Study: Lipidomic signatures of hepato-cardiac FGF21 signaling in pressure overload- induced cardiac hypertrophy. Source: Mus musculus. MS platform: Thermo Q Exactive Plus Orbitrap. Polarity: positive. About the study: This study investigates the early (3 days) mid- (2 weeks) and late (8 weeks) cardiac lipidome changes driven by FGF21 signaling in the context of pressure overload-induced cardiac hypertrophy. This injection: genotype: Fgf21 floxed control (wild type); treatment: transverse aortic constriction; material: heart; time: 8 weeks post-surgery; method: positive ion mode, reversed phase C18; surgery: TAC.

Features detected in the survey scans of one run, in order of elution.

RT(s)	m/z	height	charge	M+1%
824	188.165	6.0e5	-	-
824	293.245	6.0e5	-	-
826	663.455	9.4e5	-	-
826	236.195	5.2e5	-	-
828	209.176	7.4e5	-	-
828	280.238	6.0e5	-	-
828	236.140	5.8e5	-	-
828	155.154	5.7e5	-	-
828	275.175	5.6e5	-	-
828	308.197	5.4e5	-	-
830	178.086	6.8e5	-	-
830	664.625	6.7e5	-	-
830	193.097	6.4e5	-	-
830	256.191	5.4e5	-	-
830	268.238	5.4e5	-	-
834	722.528	8.4e5	-	-
834	197.202	6.4e5	-	-
835	242.150	5.5e5	-	-
837	200.184	6.7e5	-	-
837	202.180	5.9e5	-	-
845	236.140	5.7e5	-	-
846	285.181	7.1e5	-	-
846	245.194	6.4e5	-	-
848	180.158	5.1e5	-	-
850	152.144	6.3e5	-	-
852	157.170	8.0e5	-	-
854	228.179	9.1e5	-	-
854	617.467	8.2e5	-	-
854	213.168	7.4e5	-	-
854	321.254	6.8e5	-	-
854	268.238	6.4e5	-	-
854	242.206	6.1e5	-	-
854	295.249	5.7e5	-	-
855	236.212	7.6e5	-	-
855	340.394	7.2e5	-	-
855	335.244	6.7e5	-	-
855	284.197	6.0e5	-	-
855	253.222	6.0e5	-	-
855	257.150	5.6e5	-	-
857	255.182	6.5e5	-	-
857	193.161	5.9e5	-	-
857	256.191	5.6e5	-	-
859	208.153	7.2e5	-	-
859	269.176	6.5e5	-	-
859	284.252	6.0e5	-	-
859	346.297	5.5e5	-	-
861	171.113	5.8e5	-	-
863	275.175	6.6e5	-	-
863	238.199	6.3e5	-	-
868	262.203	5.9e5	-	-
873	233.129	6.1e5	-	-
873	159.113	5.7e5	-	-
875	187.123	1.0e6	-	-
875	161.116	9.0e5	-	-
875	280.238	8.7e5	-	-
875	220.153	8.4e5	-	-
875	252.179	7.5e5	-	-
875	293.245	7.4e5	-	-
875	272.176	7.4e5	-	-
875	185.201	7.2e5	-	-
877	173.108	9.1e5	-	-
877	202.119	8.1e5	-	-
877	304.202	7.7e5	-	-
877	152.127	6.8e5	-	-
882	310.212	5.8e5	-	-
882	157.097	5.6e5	-	-
884	276.226	5.7e5	-	-
886	200.184	6.3e5	-	-
890	284.212	5.9e5	-	-
893	242.150	6.4e5	-	-
893	238.199	6.2e5	-	-
893	313.212	6.0e5	-	-
893	160.097	5.9e5	-	-
893	308.197	5.6e5	-	-
897	208.170	7.3e5	-	-
897	265.166	6.8e5	-	-
897	310.224	6.4e5	-	-
899	178.108	8.0e5	-	-
899	269.176	7.5e5	-	-
899	924.648	6.9e5	-	-
899	346.297	5.6e5	-	-
901	284.197	6.6e5	-	-
901	263.139	5.8e5	-	-
904	280.221	6.1e5	-	-
908	285.181	8.0e5	-	-
908	170.137	7.1e5	-	-
908	188.165	6.7e5	-	-
910	163.087	6.8e5	-	-
910	255.182	6.1e5	-	-
915	212.148	7.8e5	-	-
917	236.212	7.7e5	-	-
922	237.124	8.4e5	-	-
924	223.155	7.4e5	-	-
924	197.201	7.3e5	-	-
924	307.249	7.2e5	-	-
924	154.142	7.2e5	-	-
924	263.195	6.5e5	-	-
924	152.144	6.5e5	-	-
926	300.207	9.3e5	-	-
926	749.546	9.1e5	-	-
926	228.134	7.6e5	-	-
926	209.176	7.3e5	-	-
926	321.254	7.1e5	-	-
928	173.129	7.6e5	-	-
931	238.144	7.3e5	-	-
938	224.184	9.7e5	-	-
938	173.108	8.4e5	-	-
938	924.648	8.4e5	-	-
938	193.097	7.0e5	-	-
940	243.186	1.0e6	-	-
940	340.394	1.0e6	-	-
940	307.213	1.0e6	-	-
940	193.145	9.8e5	-	-
940	261.215	9.7e5	-	-
940	254.150	9.4e5	-	-
940	396.332	8.6e5	-	-
940	266.198	8.3e5	-	-
940	159.113	8.0e5	-	-
940	262.203	7.9e5	-	-
940	200.184	7.9e5	-	-
942	282.218	8.6e5	-	-
942	245.194	8.2e5	-	-
944	223.155	8.1e5	-	-
945	152.144	7.8e5	-	-
945	307.249	7.8e5	-	-
951	197.201	6.7e5	-	-
954	157.170	8.9e5	-	-
954	262.155	8.4e5	-	-
954	275.175	7.0e5	-	-
956	268.238	7.4e5	-	-
956	305.245	6.9e5	-	-
958	880.622	9.9e5	-	-
958	279.182	7.9e5	-	-
960	573.441	8.5e5	-	-
969	209.176	6.8e5	-	-
970	224.187	8.2e5	-	-
970	310.212	7.6e5	-	-
970	257.150	7.5e5	-	-
970	793.572	7.0e5	-	-
970	265.166	6.4e5	-	-
972	308.197	7.0e5	-	-
972	185.201	6.7e5	-	-
972	255.182	6.6e5	-	-
972	197.201	6.4e5	-	-
972	307.238	5.9e5	-	-
976	152.144	8.0e5	-	-
976	272.176	5.9e5	-	-
978	163.108	6.5e5	-	-
986	205.161	6.4e5	-	-
988	202.108	6.8e5	-	-
988	272.212	6.1e5	-	-
990	157.097	6.7e5	-	-
995	170.129	6.3e5	-	-
997	256.166	7.8e5	-	-
997	299.197	5.6e5	-	-
1001	183.157	6.5e5	-	-
1001	189.103	5.7e5	-	-
1004	173.108	7.7e5	-	-
1004	257.150	6.4e5	-	-
1004	265.166	6.2e5	-	-
1006	280.238	7.4e5	-	-
1006	284.212	7.2e5	-	-
1006	280.221	7.0e5	-	-
1006	168.121	6.0e5	-	-
1012	396.332	8.1e5	-	-
1013	573.441	7.5e5	-	-
1013	236.140	7.5e5	-	-
1015	228.134	8.4e5	-	-
1020	178.108	9.4e5	-	-
1020	193.161	7.9e5	-	-
1020	254.150	6.9e5	-	-
1020	793.573	6.3e5	-	-
1022	160.097	7.7e5	-	-
1022	924.648	6.5e5	-	-
1022	157.097	6.5e5	-	-
1024	238.199	7.7e5	-	-
1024	178.086	7.6e5	-	-
1024	308.197	6.1e5	-	-
1024	171.113	6.1e5	-	-
1024	211.156	5.7e5	-	-
1031	265.166	6.6e5	-	-
1031	242.150	6.5e5	-	-
1031	257.150	6.3e5	-	-
1033	197.184	7.3e5	-	-
1033	233.129	6.6e5	-	-
1035	238.144	7.9e5	-	-
1035	163.087	7.6e5	-	-
1035	291.237	7.2e5	-	-
1035	183.157	6.9e5	-	-
1035	238.180	6.8e5	-	-
1036	285.334	6.9e5	-	-
1038	280.221	7.2e5	-	-
1040	173.108	7.3e5	-	-
1040	159.113	7.3e5	-	-
1044	160.097	7.0e5	-	-
1045	299.197	6.4e5	-	-
1045	340.394	6.3e5	-	-
1047	263.139	7.0e5	-	-
1047	280.238	6.7e5	-	-
1047	221.201	6.2e5	-	-
